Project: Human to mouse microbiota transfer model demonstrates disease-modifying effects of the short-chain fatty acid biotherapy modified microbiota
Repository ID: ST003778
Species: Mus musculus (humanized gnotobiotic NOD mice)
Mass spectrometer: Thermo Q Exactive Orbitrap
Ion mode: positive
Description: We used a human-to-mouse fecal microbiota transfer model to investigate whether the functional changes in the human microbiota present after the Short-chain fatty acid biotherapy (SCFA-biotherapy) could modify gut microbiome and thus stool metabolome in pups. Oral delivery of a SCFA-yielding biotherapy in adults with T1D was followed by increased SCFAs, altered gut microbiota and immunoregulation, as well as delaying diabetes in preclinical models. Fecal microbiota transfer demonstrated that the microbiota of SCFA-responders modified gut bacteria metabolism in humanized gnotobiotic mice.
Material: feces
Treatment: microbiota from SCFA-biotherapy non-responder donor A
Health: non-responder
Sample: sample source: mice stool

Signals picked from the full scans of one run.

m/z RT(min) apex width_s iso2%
247.1294 22.21 4.5e6 27 -
169.0953 22.21 4.2e6 17 -
129.1026 22.21 3.9e6 21 -
226.0870 22.21 1.4e6 16 -
148.1103 22.22 1.1e6 12 -
358.2010 22.24 2.7e6 15 6
155.1274 22.24 2.6e6 14 -
417.1993 22.26 1.0e6 33 -
201.1241 22.35 2.3e6 35 -
241.1189 22.35 2.0e6 27 -
97.9915 22.59 3.9e6 37 -
187.1560 22.83 1.9e6 56 -
292.1509 23.01 5.2e6 79 -
235.1084 23.01 1.6e6 41 -
165.1028 23.01 1.3e6 47 -
146.1292 23.11 1.7e6 45 -
175.1354 23.41 3.8e6 22 -
175.1486 23.41 2.2e6 10 -
175.0984 23.41 2.0e6 6 -
175.1318 23.42 2.3e6 21 -
116.0708 23.44 1.7e6 26 -
219.1092 23.46 4.5e6 21 -
288.0938 23.46 2.7e6 221 -
130.0978 23.46 1.8e6 23 -
197.1013 23.47 2.1e6 21 -
349.2312 23.47 1.6e6 12 -
175.1036 23.50 3.9e6 20 -
176.1162 23.54 5.0e6 24 -
175.1069 23.54 3.3e6 24 -
175.1404 23.54 2.4e6 11 -
158.0927 23.54 1.9e6 24 -
97.9915 23.55 4.9e6 84 -
386.2072 23.55 4.1e6 24 -
232.1296 23.65 1.9e6 61 -
175.1449 23.66 1.1e6 11 -
115.0868 24.03 3.3e6 29 -
173.1403 24.08 2.9e6 59 -
238.1078 24.09 1.1e6 59 -
310.1614 24.48 1.6e6 43 -
97.9915 24.53 4.2e6 155 -
